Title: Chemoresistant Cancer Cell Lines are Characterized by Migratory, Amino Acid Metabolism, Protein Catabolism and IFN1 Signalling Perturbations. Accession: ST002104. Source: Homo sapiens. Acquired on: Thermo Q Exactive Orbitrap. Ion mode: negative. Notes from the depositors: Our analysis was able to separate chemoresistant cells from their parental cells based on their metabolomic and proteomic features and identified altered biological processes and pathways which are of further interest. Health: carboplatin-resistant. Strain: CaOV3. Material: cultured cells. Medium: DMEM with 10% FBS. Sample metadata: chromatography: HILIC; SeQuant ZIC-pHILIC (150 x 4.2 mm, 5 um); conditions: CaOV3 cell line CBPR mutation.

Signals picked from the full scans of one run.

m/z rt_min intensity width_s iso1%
195.0860 23.10 7.5e5 27 -
183.1123 23.10 6.1e5 22 -
105.9357 23.11 8.1e5 24 -
347.2154 23.11 7.4e5 17 15
105.9357 23.28 7.2e5 22 -
90.9711 23.31 8.7e5 44 -
94.9804 23.36 1.4e6 69 -
96.9694 23.47 2.0e6 12 -
100.9854 23.60 7.5e5 35 -
90.9714 23.68 8.1e5 6 -
105.9357 23.83 6.5e5 6 -
105.9357 23.90 6.3e5 6 -
100.9854 24.01 7.0e5 26 -
90.9714 24.20 8.2e5 6 -
105.9357 24.21 6.4e5 9 -
96.9694 24.26 1.9e6 19 -
100.9854 24.45 6.7e5 11 -
94.9804 24.54 1.3e6 51 -
105.9357 24.54 6.2e5 20 -
100.9854 24.81 6.8e5 24 -
94.9928 24.92 5.6e5 120 -
96.9694 24.94 1.7e6 10 -
90.9711 24.94 8.6e5 18 -
105.9357 24.94 5.8e5 9 -
100.9854 25.05 6.0e5 17 -
96.9694 25.10 1.6e6 24 -
90.9711 25.10 8.2e5 11 -
105.9357 25.32 5.6e5 20 -
100.9854 25.34 5.9e5 10 -
100.9854 25.77 5.9e5 32 -
90.9714 25.86 8.4e5 5 -
90.9711 26.02 9.4e5 55 -
105.9357 26.37 5.6e5 16 -
100.9854 26.67 6.4e5 44 -
94.9804 26.90 1.1e6 98 -
221.8002 26.99 3.8e6 7 -
172.8303 26.99 3.5e6 5 -
168.8360 26.99 3.2e6 5 -
172.9577 26.99 3.1e6 9 -
225.7956 26.99 3.1e6 7 -
136.8626 26.99 1.9e6 8 -
208.9343 26.99 1.7e6 5 -
174.8280 26.99 1.7e6 5 -
210.9312 26.99 6.4e5 5 -
232.9243 26.99 6.0e5 5 -
216.8300 27.01 4.1e6 8 2
310.7327 27.01 2.5e6 6 -
232.7635 27.01 2.2e6 6 -
403.6608 27.01 1.8e6 6 -
316.7259 27.01 1.8e6 6 -
401.6630 27.01 1.8e6 6 -
234.7611 27.01 1.7e6 6 -
230.7659 27.01 1.3e6 6 -
293.1755 27.01 1.2e6 9 18
405.6586 27.01 1.0e6 6 -
399.6650 27.01 7.0e5 6 -
236.7585 27.01 6.5e5 6 -
197.8519 27.01 6.4e5 5 -
383.6970 27.01 5.6e5 6 -
492.5935 27.01 5.5e5 6 -
169.8338 27.02 1.3e6 6 -
167.8364 27.02 9.8e5 6 -
227.7931 27.02 8.2e5 7 -
170.9966 27.02 7.9e5 7 -
171.8314 27.02 6.9e5 6 -
96.9694 27.04 4.0e6 5 -
301.7669 27.05 3.4e6 7 3
392.6974 27.05 2.0e6 7 6
171.1388 27.05 1.1e6 7 14
307.7607 27.05 9.8e5 7 -
396.6933 27.05 7.8e5 7 -
157.1231 27.05 6.1e5 7 11
276.9312 27.07 1.5e6 6 -
406.9015 27.07 1.4e6 5 20
336.8980 27.07 1.2e6 6 -
258.9206 27.07 1.1e6 5 -
390.6995 27.07 9.9e5 7 -
483.6281 27.07 8.5e5 6 -
481.6299 27.07 8.4e5 5 -
198.9541 27.07 8.4e5 8 -
185.1544 27.07 6.7e5 7 -
154.9472 27.07 5.6e5 9 -
95.9800 27.08 1.9e6 7 -
174.9467 27.08 1.7e6 7 -
328.9244 27.08 1.6e6 6 16
96.9771 27.08 1.3e6 6 -
250.9473 27.10 1.8e6 8 -
172.9699 27.10 1.7e6 13 -
472.6642 27.10 7.3e5 6 -
474.6621 27.10 7.2e5 6 -
368.9860 27.10 6.8e5 15 -
138.9873 27.10 6.6e5 6 -
130.9309 27.11 1.8e6 42 -
132.9292 27.11 8.0e5 21 -
197.0007 27.13 1.9e6 14 -
152.5344 27.13 1.8e6 12 13
191.0194 27.13 1.2e6 34 -
197.9996 27.13 9.4e5 12 -
308.0567 27.13 8.7e5 12 9
106.0409 27.13 6.8e5 6 -
194.9460 27.13 6.2e5 8 -
183.4956 27.15 2.0e6 11 -
366.9898 27.15 1.5e6 15 -
94.9928 27.18 2.5e6 28 -
367.9974 27.18 1.7e6 27 -
184.4946 27.18 8.9e5 12 -
369.9955 27.18 8.6e5 25 -
227.9615 27.18 7.5e5 9 -
228.9604 27.18 6.5e5 16 -
549.3049 27.21 1.5e6 25 28
775.4725 27.21 9.9e5 23 48
120.9721 27.21 6.6e5 30 -
115.9394 27.21 6.0e5 21 -
385.7301 27.25 1.4e6 21 -
269.2119 27.27 8.7e5 27 -
168.0499 27.27 6.7e5 36 -
292.8012 27.28 4.1e6 23 7
207.8650 27.28 3.2e6 22 -
383.7317 27.28 2.0e6 24 -
288.1558 27.28 1.4e6 15 15
381.7336 27.28 1.3e6 20 -
137.0241 27.31 7.3e5 15 -
235.1210 27.34 1.3e6 27 23
286.2382 27.34 1.1e6 29 27
271.2276 27.34 7.3e5 35 -
235.1700 27.36 1.8e6 33 -
220.1464 27.36 6.7e5 28 -
221.1544 27.37 1.3e6 29 -
182.0092 27.37 1.0e6 23 19
292.1914 27.37 1.0e6 28 -
189.1313 27.40 1.1e6 29 -
381.2025 27.42 2.1e6 35 -
281.2482 27.42 1.0e6 35 29
286.1768 27.43 1.1e6 27 -
287.1608 27.43 8.1e5 30 -
257.2388 27.43 7.5e5 34 -
160.0765 27.43 6.1e5 24 -
267.2325 27.43 5.8e5 31 -
269.2482 27.46 1.9e6 34 20
512.3443 27.46 1.3e6 34 -
237.1240 27.46 1.3e6 34 18
184.4943 27.46 5.8e5 7 -
738.5121 27.46 5.5e5 35 -
253.2168 27.48 5.9e5 35 -
242.2204 27.49 8.5e5 27 -
742.5052 27.51 6.1e5 36 -
761.5028 27.53 8.8e5 21 46
151.0398 27.53 8.8e5 19 -
250.1445 27.53 6.1e5 24 -
225.1839 27.53 6.0e5 35 -
309.1736 27.54 2.5e6 33 16
219.8636 27.54 1.2e6 33 -
397.2255 27.54 1.0e6 35 -
473.3099 27.54 5.6e5 38 -
241.2170 27.56 4.6e6 35 -
741.5023 27.56 3.6e6 36 -
353.1996 27.56 1.9e6 34 22
213.1857 27.56 1.9e6 32 -
265.1474 27.57 4.6e6 34 14
487.3049 27.57 3.4e6 23 27
717.4831 27.57 1.5e6 26 46
221.8617 27.57 1.2e6 32 -
805.5342 27.57 6.9e5 21 40
299.2587 27.57 5.9e5 27 -
261.1370 27.59 7.7e5 18 -
105.9357 27.63 2.9e6 31 -
285.7990 27.63 1.2e6 64 -
441.2517 27.68 7.5e5 26 -
297.2431 27.69 9.1e5 32 -
283.8008 27.72 7.2e5 72 -
89.0242 27.75 3.8e6 9 -
585.2028 27.78 9.6e5 13 23
96.9353 27.81 9.1e5 8 -
136.8626 27.84 2.6e6 19 -
234.7611 27.87 4.2e6 17 -
89.0245 27.87 3.1e6 4 -
236.7586 27.91 1.6e6 17 -
230.7658 27.92 3.2e6 18 -
403.6607 27.94 8.7e5 28 -
401.6628 27.95 8.4e5 27 -
472.6295 27.97 1.4e6 31 -
470.6314 27.97 5.9e5 27 -
476.6256 27.98 8.8e5 28 -
474.6275 28.01 1.7e6 27 -
96.9353 28.04 3.8e6 10 -
89.0245 28.14 3.1e6 4 -
98.9336 28.21 3.2e6 15 -
89.0242 28.55 2.8e6 17 -
121.9306 28.67 6.3e5 101 -
143.9186 28.79 1.1e6 131 -
258.7980 28.81 1.7e6 90 -
250.8168 28.85 9.9e5 86 -
248.8191 28.85 8.1e5 89 -
285.7642 28.85 8.0e5 68 -
180.8640 28.90 1.0e6 80 -
301.7322 28.90 1.0e6 109 -
178.8658 28.97 4.0e6 97 -
256.7998 28.97 1.3e6 83 -
176.8676 29.07 4.4e6 97 -
205.8116 29.07 6.4e5 195 -
